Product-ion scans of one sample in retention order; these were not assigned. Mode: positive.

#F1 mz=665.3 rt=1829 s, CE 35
# m/z,intensità
317.1,68
319.2,64
347.1,64
363.1,72
401.2,28
421.3,33
493.3,46
503.4,36
563.3,75
603.3,35
605.3,65
619.3,27
647.3,100
648.3,29

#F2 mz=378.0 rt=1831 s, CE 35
# m/z,intensità
309.9,100

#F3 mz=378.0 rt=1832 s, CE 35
# m/z,intensità
310.0,100

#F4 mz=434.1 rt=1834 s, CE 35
# m/z,intensità
284.2,1
296.2,2
313.1,3
314.1,13
338.1,6
344.2,1
367.3,2
368.2,19
380.1,5
398.2,29
416.1,100

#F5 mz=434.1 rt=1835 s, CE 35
# m/z,intensità
284.2,1
296.1,2
313.2,4
314.1,13
338.2,6
344.1,1
367.3,3
368.2,19
380.2,5
397.3,3
398.2,27
416.1,100

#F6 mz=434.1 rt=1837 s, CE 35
# m/z,intensità
284.2,1
296.2,2
313.2,4
314.2,12
338.1,6
344.2,1
367.2,2
368.1,20
380.2,6
398.1,29
416.1,100

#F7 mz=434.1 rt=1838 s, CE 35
# m/z,intensità
284.2,1
296.2,2
313.1,3
314.1,11
337.2,1
338.2,5
344.2,1
367.3,2
368.2,18
380.1,5
398.1,26
416.1,100

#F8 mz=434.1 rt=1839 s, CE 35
# m/z,intensità
284.2,1
296.2,2
313.1,4
314.1,13
337.2,1
338.1,6
344.2,1
367.2,2
368.2,20
380.2,6
398.1,29
416.1,100

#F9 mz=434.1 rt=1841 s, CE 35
# m/z,intensità
284.1,1
296.1,2
313.2,4
314.1,12
338.2,6
344.2,1
367.1,2
368.2,20
380.1,5
398.1,29
416.1,100

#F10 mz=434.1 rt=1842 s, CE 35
# m/z,intensità
284.3,1
296.2,2
313.1,3
314.1,12
338.2,5
344.1,1
367.1,1
368.1,20
380.2,5
398.1,29
416.1,100

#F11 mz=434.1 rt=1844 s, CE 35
# m/z,intensità
284.1,1
296.2,2
313.2,4
314.1,12
337.3,1
338.1,6
344.2,1
367.3,2
368.2,19
380.1,6
398.1,29
416.2,100

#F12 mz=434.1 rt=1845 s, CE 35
# m/z,intensità
284.1,1
296.1,2
313.2,3
314.2,13
338.2,6
344.2,1
367.3,2
368.1,19
380.2,6
398.1,30
416.1,100

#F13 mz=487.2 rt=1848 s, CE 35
# m/z,intensità
203.1,7
251.2,10
259.1,19
307.3,7
325.2,100
326.2,3
469.3,3

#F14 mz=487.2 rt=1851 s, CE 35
# m/z,intensità
203.1,7
251.1,8
259.1,20
307.1,7
325.2,100
326.2,5
469.2,4

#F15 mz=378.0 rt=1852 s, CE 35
# m/z,intensità
310.0,100

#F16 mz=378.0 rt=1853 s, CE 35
# m/z,intensità
309.9,100

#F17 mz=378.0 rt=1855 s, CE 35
# m/z,intensità
310.0,100

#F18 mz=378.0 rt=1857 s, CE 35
# m/z,intensità
310.0,100

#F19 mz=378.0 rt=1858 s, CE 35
# m/z,intensità
310.0,100

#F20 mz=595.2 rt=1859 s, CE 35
# m/z,intensità
287.1,100
449.0,7

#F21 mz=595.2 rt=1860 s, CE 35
# m/z,intensità
287.1,100
449.1,8

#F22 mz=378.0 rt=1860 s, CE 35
# m/z,intensità
310.0,100

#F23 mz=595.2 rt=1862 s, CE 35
# m/z,intensità
287.1,100
449.0,8

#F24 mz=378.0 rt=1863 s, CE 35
# m/z,intensità
310.0,100

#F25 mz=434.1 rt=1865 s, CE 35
# m/z,intensità
284.2,1
313.1,5
314.1,21
337.2,3
338.1,22
367.3,5
368.1,46
380.2,15
398.1,21
416.1,100

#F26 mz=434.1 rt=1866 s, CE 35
# m/z,intensità
313.1,5
314.1,20
337.2,3
338.2,22
367.4,6
368.1,47
380.1,15
398.2,21
416.1,100

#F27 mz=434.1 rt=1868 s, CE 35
# m/z,intensità
284.2,1
313.1,5
314.1,19
337.1,3
338.1,22
367.2,4
368.1,47
380.1,15
398.1,21
416.1,100

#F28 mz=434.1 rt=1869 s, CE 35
# m/z,intensità
284.2,1
313.1,5
314.2,21
337.3,4
338.1,22
367.2,4
368.1,46
380.1,16
398.1,20
416.1,100

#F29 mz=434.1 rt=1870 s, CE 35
# m/z,intensità
313.2,5
314.2,21
337.3,3
338.2,21
368.0,52
380.1,15
398.1,20
416.1,100

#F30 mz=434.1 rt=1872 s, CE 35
# m/z,intensità
313.1,4
314.2,19
337.2,3
338.1,20
368.0,52
380.1,15
398.1,20
416.1,100

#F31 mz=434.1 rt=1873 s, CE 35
# m/z,intensità
313.1,5
314.2,20
337.1,3
338.2,21
367.2,4
368.1,44
380.1,15
398.2,21
416.1,100

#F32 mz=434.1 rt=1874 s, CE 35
# m/z,intensità
313.2,6
314.2,20
337.1,3
338.2,21
367.2,4
368.1,48
380.2,15
398.1,21
416.1,100

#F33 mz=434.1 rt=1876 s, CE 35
# m/z,intensità
313.2,6
314.2,19
337.3,4
338.1,22
367.4,6
368.1,46
380.1,16
398.2,21
416.1,100

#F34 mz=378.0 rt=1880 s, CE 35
# m/z,intensità
310.0,100

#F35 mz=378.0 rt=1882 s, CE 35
# m/z,intensità
310.0,100

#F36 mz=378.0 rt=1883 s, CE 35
# m/z,intensità
310.0,100

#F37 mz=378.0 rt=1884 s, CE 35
# m/z,intensità
309.9,100

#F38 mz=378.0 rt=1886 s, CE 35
# m/z,intensità
310.0,100

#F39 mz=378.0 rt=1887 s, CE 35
# m/z,intensità
310.0,100

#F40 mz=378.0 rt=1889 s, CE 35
# m/z,intensità
310.0,100

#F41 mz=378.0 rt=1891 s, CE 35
# m/z,intensità
309.9,100

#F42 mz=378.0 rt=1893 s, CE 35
# m/z,intensità
310.0,100

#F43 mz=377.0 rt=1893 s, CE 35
# m/z,intensità
308.0,32
309.0,100

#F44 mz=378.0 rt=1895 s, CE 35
# m/z,intensità
310.0,100

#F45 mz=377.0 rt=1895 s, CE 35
# m/z,intensità
308.0,31
309.0,100

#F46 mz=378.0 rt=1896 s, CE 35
# m/z,intensità
310.0,100

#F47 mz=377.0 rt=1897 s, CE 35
# m/z,intensità
308.0,30
309.0,100

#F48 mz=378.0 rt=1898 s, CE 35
# m/z,intensità
310.0,100

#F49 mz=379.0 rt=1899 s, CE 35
# m/z,intensità
310.0,31
311.0,100

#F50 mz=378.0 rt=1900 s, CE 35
# m/z,intensità
309.9,100

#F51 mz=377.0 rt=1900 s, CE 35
# m/z,intensità
308.0,31
309.0,100

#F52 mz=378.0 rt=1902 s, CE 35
# m/z,intensità
310.0,100

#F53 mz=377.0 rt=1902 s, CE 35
# m/z,intensità
308.0,32
309.0,100

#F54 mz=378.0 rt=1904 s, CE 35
# m/z,intensità
309.9,100

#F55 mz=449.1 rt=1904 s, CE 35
# m/z,intensità
287.1,100

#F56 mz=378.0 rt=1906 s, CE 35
# m/z,intensità
310.0,100

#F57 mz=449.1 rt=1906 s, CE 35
# m/z,intensità
287.1,100

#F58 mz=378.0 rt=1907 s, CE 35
# m/z,intensità
310.0,100

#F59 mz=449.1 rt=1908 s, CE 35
# m/z,intensità
287.1,100

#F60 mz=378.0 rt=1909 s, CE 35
# m/z,intensità
310.0,100

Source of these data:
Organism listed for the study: Jatropha curcas
Instrument: LTQ-FT (Thermo Fisher Scientific)
Run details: organism: Jatropha curcas; isolate: KDRI2022_MSR1_SSP003; tissue: leaf
Study: Jatropha curcas leaf metabolite analysis
